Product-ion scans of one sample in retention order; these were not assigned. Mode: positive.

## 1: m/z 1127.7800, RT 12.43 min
(265.171 : 2) (405.271 : 1) (444.217 : 1)
(549.483 : 1) (661.401 : 1) (1088.786 : 1)
(1089.016 : 1) (1100.183 : 1) (1108.368 : 1)
(1127.765 : 100)

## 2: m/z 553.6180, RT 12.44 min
(117.097 : 43) (175.137 : 63) (287.115 : 66)
(328.058 : 49) (454.425 : 58) (457.269 : 48)
(466.362 : 100) (482.358 : 43) (513.332 : 45)
(536.476 : 48)

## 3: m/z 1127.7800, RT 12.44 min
(117.961 : 3) (305.203 : 4) (544.759 : 3)
(567.374 : 3) (624.382 : 3) (676.925 : 5)
(682.643 : 3) (890.468 : 3) (1061.615 : 5)
(1127.794 : 100)

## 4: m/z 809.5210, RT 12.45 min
(122.068 : 70) (138.105 : 79) (452.197 : 52)
(466.740 : 54) (613.475 : 46) (644.449 : 100)
(746.899 : 68) (750.449 : 54) (751.472 : 84)
(803.472 : 88)

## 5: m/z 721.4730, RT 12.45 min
(249.184 : 81) (337.265 : 67) (380.329 : 70)
(462.178 : 70) (470.229 : 63) (575.513 : 91)
(609.254 : 60) (663.943 : 63) (685.961 : 79)
(693.474 : 100)

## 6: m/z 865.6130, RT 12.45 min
(464.952 : 39) (502.789 : 29) (571.404 : 29)
(571.934 : 28) (601.710 : 31) (640.470 : 35)
(674.751 : 28) (698.349 : 100) (737.190 : 30)
(821.526 : 47)

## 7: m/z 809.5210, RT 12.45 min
(128.073 : 10) (153.050 : 10) (421.279 : 8)
(612.903 : 8) (689.974 : 10) (709.440 : 9)
(725.411 : 12) (751.449 : 20) (773.383 : 14)
(809.521 : 100)

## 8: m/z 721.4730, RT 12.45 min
(133.094 : 16) (235.201 : 19) (339.326 : 8)
(527.073 : 16) (530.309 : 9) (544.448 : 8)
(580.509 : 9) (620.205 : 9) (675.499 : 10)
(721.467 : 100)

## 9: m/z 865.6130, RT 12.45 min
(331.726 : 24) (345.169 : 24) (471.244 : 40)
(496.289 : 26) (531.345 : 26) (716.348 : 36)
(763.860 : 100) (806.427 : 28) (831.558 : 30)
(849.434 : 31)

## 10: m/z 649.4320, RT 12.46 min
(114.093 : 9) (176.118 : 9) (387.224 : 6)
(406.654 : 6) (433.017 : 9) (443.106 : 6)
(517.844 : 7) (558.374 : 8) (608.354 : 8)
(649.425 : 100)

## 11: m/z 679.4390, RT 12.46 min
(235.123 : 10) (441.326 : 9) (453.403 : 10)
(538.480 : 19) (538.502 : 10) (539.491 : 9)
(539.508 : 14) (542.326 : 10) (620.406 : 11)
(679.434 : 100)

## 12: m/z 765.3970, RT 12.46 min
(107.084 : 4) (192.111 : 8) (371.293 : 5)
(413.264 : 5) (722.920 : 4) (736.465 : 5)
(736.997 : 6) (737.955 : 7) (748.490 : 6)
(765.405 : 100)

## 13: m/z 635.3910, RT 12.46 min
(175.133 : 45) (181.094 : 46) (415.058 : 79)
(496.316 : 43) (566.263 : 100) (573.474 : 62)
(593.323 : 41) (598.904 : 59) (600.358 : 84)
(618.551 : 46)

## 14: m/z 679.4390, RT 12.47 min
(331.227 : 14) (369.348 : 10) (391.319 : 13)
(488.031 : 10) (510.417 : 14) (537.504 : 10)
(538.496 : 71) (558.528 : 11) (658.892 : 9)
(679.441 : 100)

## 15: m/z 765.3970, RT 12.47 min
(238.156 : 9) (287.167 : 14) (383.218 : 8)
(425.310 : 7) (448.733 : 6) (475.184 : 9)
(602.447 : 6) (665.180 : 6) (724.904 : 7)
(765.401 : 100)

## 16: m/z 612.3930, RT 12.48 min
(611.904 : 2) (612.410 : 100)

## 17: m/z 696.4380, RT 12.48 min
(244.164 : 30) (283.036 : 11) (283.270 : 11)
(311.288 : 100) (311.304 : 93) (340.338 : 13)
(525.847 : 16) (549.496 : 11) (653.501 : 12)
(672.132 : 11)

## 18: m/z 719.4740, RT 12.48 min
(117.056 : 71) (324.303 : 74) (487.336 : 64)
(576.512 : 90) (577.501 : 71) (578.505 : 93)
(578.526 : 100) (579.527 : 62) (685.417 : 62)
(685.941 : 84)

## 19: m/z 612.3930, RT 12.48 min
(611.900 : 2) (612.410 : 100)

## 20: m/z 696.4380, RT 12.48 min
(157.125 : 23) (186.132 : 30) (187.125 : 19)
(189.120 : 21) (311.294 : 100) (311.305 : 51)
(335.229 : 38) (458.271 : 21) (541.105 : 23)
(655.022 : 39)

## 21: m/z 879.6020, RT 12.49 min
(133.088 : 3) (589.309 : 3) (611.321 : 3)
(612.409 : 5) (642.194 : 4) (802.535 : 3)
(812.427 : 3) (819.575 : 3) (857.558 : 3)
(879.602 : 100)

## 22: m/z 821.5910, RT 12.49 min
(117.098 : 100) (215.137 : 77) (320.193 : 67)
(422.966 : 62) (437.167 : 73) (736.465 : 85)
(736.494 : 68) (764.501 : 67) (779.978 : 47)
(814.040 : 60)

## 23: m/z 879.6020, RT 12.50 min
(175.140 : 5) (381.193 : 11) (449.255 : 8)
(491.153 : 5) (712.482 : 7) (715.947 : 5)
(763.472 : 5) (861.648 : 5) (872.557 : 7)
(879.594 : 100)

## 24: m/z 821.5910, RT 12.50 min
(339.150 : 7) (347.208 : 3) (389.281 : 4)
(501.354 : 8) (542.331 : 4) (651.834 : 3)
(761.487 : 4) (796.056 : 4) (814.042 : 4)
(821.600 : 100)

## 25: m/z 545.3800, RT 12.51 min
(126.088 : 52) (126.099 : 35) (208.132 : 33)
(280.149 : 52) (299.277 : 35) (461.022 : 54)
(484.401 : 34) (510.455 : 45) (528.463 : 100)
(528.488 : 58)

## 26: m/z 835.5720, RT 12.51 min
(193.083 : 3) (409.177 : 5) (542.169 : 3)
(565.172 : 3) (686.995 : 3) (694.512 : 3)
(750.440 : 3) (778.303 : 5) (817.400 : 3)
(835.580 : 100)

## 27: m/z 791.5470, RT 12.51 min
(175.128 : 4) (265.181 : 4) (411.801 : 4)
(439.916 : 3) (570.230 : 4) (657.318 : 5)
(734.467 : 6) (760.007 : 3) (780.504 : 11)
(791.551 : 100)

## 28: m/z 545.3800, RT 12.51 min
(126.085 : 31) (130.076 : 21) (289.067 : 31)
(359.209 : 31) (362.330 : 27) (366.181 : 31)
(415.333 : 34) (463.198 : 27) (510.459 : 100)
(528.474 : 38)

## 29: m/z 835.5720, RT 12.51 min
(154.091 : 9) (207.031 : 7) (214.913 : 8)
(357.069 : 15) (489.047 : 8) (563.510 : 14)
(750.428 : 10) (813.462 : 10) (828.386 : 8)
(835.577 : 100)

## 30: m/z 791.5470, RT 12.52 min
(395.937 : 2) (598.907 : 7) (622.417 : 3)
(706.201 : 3) (734.460 : 4) (737.482 : 3)
(745.411 : 3) (768.473 : 4) (774.113 : 7)
(791.556 : 100)

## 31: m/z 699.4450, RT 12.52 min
(180.068 : 4) (237.093 : 3) (287.203 : 2)
(311.307 : 3) (340.226 : 2) (340.245 : 3)
(584.060 : 3) (589.297 : 3) (682.614 : 3)
(699.454 : 100)

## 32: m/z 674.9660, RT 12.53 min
(159.101 : 42) (187.133 : 59) (201.105 : 55)
(222.129 : 45) (319.223 : 58) (407.288 : 50)
(413.290 : 48) (477.311 : 55) (535.466 : 67)
(641.933 : 100)

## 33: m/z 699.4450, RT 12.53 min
(120.967 : 47) (148.040 : 45) (268.204 : 45)
(311.297 : 64) (312.300 : 73) (545.325 : 53)
(600.516 : 47) (617.198 : 47) (657.439 : 70)
(682.523 : 100)

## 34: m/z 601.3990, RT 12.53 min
(117.096 : 41) (145.099 : 39) (164.122 : 100)
(371.233 : 38) (378.330 : 41) (472.254 : 52)
(555.415 : 52) (558.406 : 45) (560.189 : 38)
(561.026 : 42)

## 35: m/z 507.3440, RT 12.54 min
(195.101 : 71) (273.159 : 36) (342.288 : 37)
(351.325 : 36) (379.273 : 46) (393.343 : 100)
(437.935 : 36) (465.301 : 69) (466.331 : 40)
(469.301 : 61)

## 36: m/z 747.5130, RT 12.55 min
(144.083 : 39) (151.842 : 51) (173.111 : 40)
(214.120 : 43) (345.213 : 34) (361.292 : 49)
(637.021 : 100) (689.444 : 58) (724.941 : 53)
(733.951 : 48)

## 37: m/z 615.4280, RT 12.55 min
(100.043 : 72) (255.227 : 47) (287.162 : 55)
(307.201 : 55) (313.225 : 72) (339.069 : 66)
(467.267 : 60) (499.132 : 62) (544.446 : 100)
(595.781 : 60)

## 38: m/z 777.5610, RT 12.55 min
(117.096 : 3) (222.141 : 3) (291.212 : 5)
(389.282 : 3) (461.317 : 4) (507.360 : 3)
(529.830 : 3) (531.571 : 4) (731.460 : 4)
(777.558 : 100)

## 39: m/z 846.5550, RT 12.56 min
(309.227 : 8) (405.252 : 5) (410.357 : 6)
(541.797 : 5) (596.945 : 6) (626.380 : 7)
(761.480 : 9) (816.539 : 5) (827.199 : 5)
(846.567 : 100)

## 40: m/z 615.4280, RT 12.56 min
(171.120 : 76) (231.130 : 67) (278.169 : 94)
(320.236 : 57) (388.213 : 59) (441.147 : 100)
(532.188 : 59) (547.496 : 61) (581.410 : 98)
(597.614 : 61)

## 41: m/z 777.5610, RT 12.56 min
(165.101 : 5) (406.161 : 3) (436.268 : 5)
(458.260 : 3) (487.308 : 4) (504.959 : 3)
(547.374 : 3) (575.092 : 3) (736.516 : 3)
(777.568 : 100)

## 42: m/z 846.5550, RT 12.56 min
(159.139 : 55) (263.878 : 48) (291.220 : 48)
(327.242 : 68) (583.986 : 68) (640.981 : 100)
(760.499 : 75) (775.530 : 48) (788.994 : 45)
(843.953 : 77)

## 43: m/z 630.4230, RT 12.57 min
(114.038 : 68) (117.086 : 100) (133.088 : 49)
(208.181 : 44) (291.218 : 69) (297.236 : 68)
(417.951 : 63) (485.397 : 64) (497.172 : 42)
(610.708 : 47)

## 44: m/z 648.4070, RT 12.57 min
(108.098 : 100) (117.087 : 26) (156.148 : 35)
(363.226 : 20) (443.036 : 19) (462.777 : 41)
(552.329 : 21) (590.455 : 27) (620.391 : 23)
(621.391 : 63)

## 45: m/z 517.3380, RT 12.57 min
(110.057 : 52) (194.124 : 93) (222.976 : 83)
(223.890 : 100) (264.108 : 50) (264.162 : 52)
(276.215 : 52) (280.120 : 61) (438.687 : 63)
(460.372 : 57)

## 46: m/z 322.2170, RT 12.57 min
(81.071 : 54) (98.066 : 32) (143.081 : 34)
(178.103 : 62) (210.133 : 100) (251.162 : 49)
(266.187 : 39) (278.083 : 49) (281.058 : 46)
(282.230 : 34)

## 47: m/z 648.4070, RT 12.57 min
(109.102 : 43) (198.123 : 60) (213.911 : 36)
(222.983 : 40) (390.226 : 52) (406.714 : 100)
(467.245 : 40) (586.077 : 48) (605.463 : 42)
(631.350 : 69)

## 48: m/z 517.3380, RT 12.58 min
(105.028 : 100) (207.193 : 66) (250.110 : 90)
(252.144 : 90) (293.207 : 88) (348.165 : 73)
(433.276 : 68) (441.331 : 98) (457.267 : 66)
(490.280 : 63)

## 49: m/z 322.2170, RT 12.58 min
(122.033 : 25) (149.072 : 34) (165.086 : 17)
(209.031 : 19) (209.128 : 71) (224.157 : 30)
(252.178 : 19) (259.015 : 18) (281.057 : 31)
(322.216 : 100)

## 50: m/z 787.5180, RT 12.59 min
(175.137 : 17) (203.147 : 14) (385.265 : 24)
(398.188 : 19) (407.342 : 13) (439.746 : 11)
(642.437 : 11) (743.269 : 12) (751.762 : 28)
(787.511 : 100)

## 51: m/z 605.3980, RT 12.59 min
(227.224 : 36) (262.261 : 41) (291.128 : 39)
(293.177 : 34) (412.093 : 40) (542.547 : 28)
(543.189 : 29) (545.441 : 69) (571.377 : 56)
(589.273 : 100)

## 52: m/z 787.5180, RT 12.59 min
(291.119 : 5) (434.232 : 2) (529.245 : 3)
(531.444 : 3) (687.629 : 4) (695.366 : 4)
(730.448 : 2) (746.362 : 3) (759.024 : 4)
(787.528 : 100)

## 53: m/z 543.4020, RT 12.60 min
(59.048 : 49) (125.937 : 54) (257.176 : 70)
(296.099 : 65) (355.118 : 58) (369.320 : 70)
(444.115 : 56) (502.390 : 100) (507.403 : 56)
(513.947 : 51)

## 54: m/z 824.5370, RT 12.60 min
(128.150 : 3) (479.270 : 3) (535.349 : 4)
(550.501 : 4) (651.389 : 3) (682.279 : 3)
(742.142 : 3) (764.524 : 5) (791.014 : 6)
(824.545 : 100)

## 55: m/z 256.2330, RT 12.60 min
(67.051 : 11) (88.074 : 30) (88.082 : 90)
(102.090 : 93) (102.098 : 100) (105.033 : 12)
(107.085 : 19) (114.097 : 16) (116.106 : 30)
(185.123 : 13)

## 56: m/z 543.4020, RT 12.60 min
(57.077 : 74) (101.083 : 100) (220.110 : 74)
(240.150 : 48) (245.141 : 48) (317.173 : 48)
(386.174 : 52) (409.204 : 61) (426.348 : 52)
(462.349 : 54)

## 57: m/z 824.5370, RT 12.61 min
(296.141 : 3) (394.330 : 4) (441.306 : 3)
(445.381 : 3) (467.376 : 3) (609.493 : 3)
(641.422 : 4) (733.297 : 3) (808.522 : 3)
(824.545 : 100)

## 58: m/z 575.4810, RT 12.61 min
(95.089 : 99) (149.134 : 99) (163.146 : 48)
(175.152 : 67) (179.183 : 59) (282.095 : 48)
(372.391 : 51) (468.394 : 74) (548.264 : 91)
(567.392 : 100)

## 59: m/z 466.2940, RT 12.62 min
(133.086 : 65) (157.060 : 59) (198.062 : 68)
(206.947 : 62) (233.109 : 68) (266.121 : 79)
(306.115 : 82) (362.764 : 62) (425.284 : 71)
(449.407 : 100)

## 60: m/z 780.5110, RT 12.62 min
(205.123 : 2) (217.055 : 2) (544.134 : 2)
(632.938 : 4) (702.042 : 2) (703.405 : 2)
(712.499 : 3) (762.769 : 3) (763.439 : 2)
(780.520 : 100)

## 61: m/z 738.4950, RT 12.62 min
(164.005 : 15) (164.014 : 17) (575.492 : 11)
(575.510 : 11) (597.488 : 30) (598.486 : 16)
(695.458 : 16) (695.481 : 14) (696.467 : 12)
(738.501 : 100)

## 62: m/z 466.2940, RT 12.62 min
(148.960 : 26) (161.026 : 25) (199.153 : 29)
(230.096 : 24) (276.155 : 34) (284.208 : 25)
(385.169 : 33) (385.191 : 40) (425.292 : 100)
(425.333 : 51)

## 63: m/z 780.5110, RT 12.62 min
(278.225 : 1) (501.279 : 1) (563.140 : 1)
(614.742 : 2) (639.444 : 1) (662.479 : 1)
(694.263 : 1) (698.942 : 1) (723.430 : 4)
(780.517 : 100)

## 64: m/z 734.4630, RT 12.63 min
(91.055 : 1) (130.041 : 2) (167.982 : 1)
(241.201 : 2) (291.222 : 1) (495.096 : 2)
(593.482 : 2) (629.957 : 2) (636.493 : 5)
(734.467 : 100)

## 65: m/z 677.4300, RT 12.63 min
(255.091 : 27) (261.083 : 23) (343.255 : 25)
(537.480 : 100) (537.501 : 97) (543.863 : 27)
(584.348 : 25) (641.950 : 27) (642.428 : 25)
(650.503 : 35)

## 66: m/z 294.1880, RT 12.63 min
(142.124 : 54) (163.068 : 43) (185.125 : 54)
(187.914 : 82) (193.004 : 39) (201.057 : 64)
(203.114 : 46) (209.121 : 40) (249.113 : 100)
(277.185 : 43)

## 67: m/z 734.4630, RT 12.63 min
(163.154 : 1) (165.097 : 2) (165.105 : 2)
(167.979 : 1) (413.226 : 1) (456.255 : 1)
(553.520 : 2) (554.536 : 2) (572.522 : 1)
(734.473 : 100)

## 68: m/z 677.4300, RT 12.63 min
(201.129 : 10) (406.237 : 13) (503.382 : 14)
(531.405 : 11) (537.489 : 100) (538.493 : 11)
(563.542 : 15) (603.370 : 10) (634.137 : 8)
(641.418 : 13)

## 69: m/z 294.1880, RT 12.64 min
(133.073 : 84) (195.107 : 51) (211.055 : 46)
(223.111 : 41) (235.028 : 44) (237.156 : 50)
(252.951 : 64) (252.968 : 43) (253.046 : 100)
(279.109 : 53)

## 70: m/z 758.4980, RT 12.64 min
(115.078 : 2) (183.219 : 2) (233.178 : 3)
(250.180 : 2) (529.383 : 2) (584.306 : 1)
(615.517 : 2) (617.396 : 2) (694.368 : 2)
(758.507 : 100)

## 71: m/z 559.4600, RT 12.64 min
(222.147 : 100) (223.148 : 7) (254.286 : 3)
(273.125 : 4) (286.268 : 3) (295.155 : 5)
(477.404 : 3) (519.265 : 12) (519.285 : 4)
(541.504 : 4)

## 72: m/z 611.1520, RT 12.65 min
(81.075 : 56) (241.150 : 49) (265.160 : 58)
(288.172 : 80) (341.020 : 47) (355.069 : 100)
(403.309 : 71) (486.092 : 76) (552.109 : 64)
(600.534 : 58)

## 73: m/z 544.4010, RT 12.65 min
(81.035 : 18) (109.106 : 20) (111.032 : 22)
(208.130 : 20) (357.298 : 68) (417.190 : 19)
(426.296 : 27) (426.443 : 18) (463.184 : 30)
(544.393 : 100)

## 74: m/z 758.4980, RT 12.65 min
(131.073 : 67) (173.109 : 80) (233.076 : 100)
(236.153 : 52) (241.028 : 56) (405.298 : 48)
(512.304 : 59) (596.475 : 67) (599.494 : 48)
(608.281 : 78)

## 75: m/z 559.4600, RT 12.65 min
(117.092 : 4) (222.146 : 100) (223.145 : 2)
(333.172 : 3) (404.195 : 6) (519.250 : 4)
(519.272 : 4) (519.287 : 3) (539.334 : 3)
(542.482 : 3)

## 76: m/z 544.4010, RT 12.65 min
(110.104 : 73) (127.042 : 80) (207.116 : 63)
(251.129 : 58) (251.171 : 77) (400.996 : 63)
(411.998 : 65) (417.908 : 85) (499.289 : 63)
(504.293 : 100)

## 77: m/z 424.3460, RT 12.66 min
(100.076 : 9) (100.108 : 7) (111.045 : 13)
(128.071 : 83) (129.078 : 7) (182.154 : 53)
(210.151 : 100) (211.152 : 16) (383.310 : 10)
(384.241 : 7)

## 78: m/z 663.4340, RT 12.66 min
(95.086 : 7) (237.987 : 7) (343.231 : 10)
(344.266 : 12) (393.234 : 31) (519.317 : 7)
(523.467 : 39) (524.479 : 12) (603.433 : 7)
(663.429 : 100)

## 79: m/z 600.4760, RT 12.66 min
(94.086 : 6) (138.087 : 10) (138.095 : 4)
(156.108 : 5) (380.278 : 4) (522.457 : 10)
(523.451 : 7) (540.464 : 100) (541.464 : 26)
(600.477 : 4)

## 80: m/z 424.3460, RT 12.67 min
(83.086 : 8) (100.073 : 9) (100.084 : 16)
(111.043 : 22) (111.048 : 6) (128.072 : 100)
(182.144 : 9) (182.156 : 55) (210.148 : 92)
(211.157 : 6)

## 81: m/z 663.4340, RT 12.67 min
(284.175 : 4) (464.322 : 4) (488.299 : 6)
(495.175 : 3) (523.458 : 14) (523.478 : 17)
(575.501 : 3) (589.337 : 4) (607.406 : 7)
(663.444 : 100)

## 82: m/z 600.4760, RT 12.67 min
(101.062 : 4) (139.085 : 5) (174.123 : 12)
(197.082 : 3) (493.443 : 4) (522.456 : 20)
(523.459 : 4) (540.461 : 100) (541.461 : 28)
(541.479 : 24)

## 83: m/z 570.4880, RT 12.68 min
(245.236 : 18) (262.255 : 28) (272.259 : 12)
(280.258 : 11) (280.266 : 31) (298.272 : 14)
(534.487 : 19) (552.500 : 100) (553.492 : 7)
(553.517 : 15)

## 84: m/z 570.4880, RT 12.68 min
(245.230 : 28) (262.259 : 67) (272.258 : 29)
(280.262 : 100) (280.275 : 38) (281.266 : 26)
(534.492 : 53) (552.497 : 92) (553.492 : 50)
(553.511 : 39)

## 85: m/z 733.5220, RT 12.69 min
(117.089 : 28) (133.091 : 20) (366.197 : 35)
(535.502 : 24) (548.377 : 20) (552.492 : 31)
(553.506 : 100) (570.494 : 27) (571.514 : 86)
(571.538 : 22)

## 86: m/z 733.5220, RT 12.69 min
(186.121 : 17) (244.164 : 9) (300.207 : 5)
(433.271 : 6) (528.271 : 12) (553.512 : 14)
(571.510 : 17) (616.419 : 6) (686.582 : 6)
(733.524 : 100)

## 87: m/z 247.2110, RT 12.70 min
(79.053 : 15) (93.064 : 11) (93.075 : 15)
(95.084 : 8) (107.082 : 11) (121.103 : 22)
(124.086 : 100) (135.120 : 16) (160.119 : 10)
(230.200 : 9)

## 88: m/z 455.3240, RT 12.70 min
(120.008 : 18) (141.165 : 18) (192.104 : 17)
(217.052 : 15) (225.103 : 41) (229.155 : 35)
(340.216 : 20) (357.161 : 16) (414.285 : 74)
(415.298 : 100)

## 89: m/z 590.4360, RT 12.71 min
(282.279 : 30) (289.162 : 24) (327.261 : 31)
(360.315 : 24) (467.411 : 25) (515.430 : 22)
(516.419 : 41) (531.444 : 28) (549.339 : 34)
(590.441 : 100)

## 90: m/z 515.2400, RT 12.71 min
(114.095 : 20) (121.106 : 27) (307.110 : 32)
(363.172 : 100) (379.236 : 23) (395.319 : 31)
(403.194 : 29) (403.273 : 31) (448.299 : 44)
(497.402 : 24)

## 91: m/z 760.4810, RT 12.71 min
(198.190 : 2) (212.091 : 2) (222.117 : 2)
(287.162 : 2) (374.293 : 2) (391.304 : 2)
(395.332 : 2) (596.390 : 2) (678.961 : 2)
(760.489 : 100)

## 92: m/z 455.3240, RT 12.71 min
(82.073 : 27) (177.134 : 24) (256.050 : 26)
(414.273 : 42) (414.286 : 68) (415.294 : 93)
(415.308 : 53) (417.328 : 100) (417.349 : 43)
(438.338 : 31)

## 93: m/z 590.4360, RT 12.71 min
(101.063 : 51) (216.928 : 15) (249.147 : 17)
(328.271 : 15) (331.226 : 31) (379.200 : 17)
(507.267 : 17) (571.488 : 29) (573.470 : 30)
(590.437 : 100)

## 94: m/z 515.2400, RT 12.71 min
(114.116 : 14) (169.089 : 22) (190.994 : 15)
(281.126 : 13) (319.130 : 13) (323.185 : 13)
(363.179 : 100) (376.273 : 14) (457.345 : 14)
(467.802 : 17)

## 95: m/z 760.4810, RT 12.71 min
(95.088 : 2) (117.089 : 2) (117.093 : 3)
(174.119 : 2) (175.134 : 3) (308.858 : 2)
(414.218 : 4) (489.368 : 2) (664.593 : 3)
(760.490 : 100)

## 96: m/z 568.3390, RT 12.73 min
(170.051 : 72) (221.057 : 32) (233.180 : 41)
(256.266 : 43) (289.055 : 100) (292.155 : 34)
(327.200 : 33) (399.250 : 37) (467.676 : 45)
(549.576 : 34)

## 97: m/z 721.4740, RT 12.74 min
(201.121 : 3) (219.037 : 3) (233.174 : 2)
(429.206 : 5) (465.254 : 3) (505.368 : 4)
(533.144 : 3) (547.425 : 4) (660.396 : 3)
(721.480 : 100)

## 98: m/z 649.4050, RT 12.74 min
(108.094 : 100) (115.082 : 26) (117.094 : 42)
(175.130 : 27) (351.230 : 58) (428.235 : 31)
(465.245 : 25) (489.833 : 30) (612.906 : 30)
(626.689 : 47)

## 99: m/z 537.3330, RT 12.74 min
(89.068 : 17) (257.241 : 13) (266.254 : 14)
(413.332 : 31) (437.278 : 19) (473.845 : 13)
(487.344 : 19) (496.303 : 15) (497.286 : 100)
(521.331 : 23)

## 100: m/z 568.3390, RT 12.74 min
(166.087 : 100) (277.189 : 59) (284.218 : 49)
(327.202 : 49) (328.172 : 56) (416.280 : 71)
(486.981 : 49) (523.323 : 54) (532.358 : 49)
(545.856 : 83)

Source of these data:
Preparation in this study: Root exudates analyzed by UPLC coupled to Xevo G2-XS Q-TOF mass spectrometer in fast DDA mode.
This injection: run type: pooled QC
Study: CoverCrop RootExudates LCMS/MS DDA
Tags: cover crops
MassIVE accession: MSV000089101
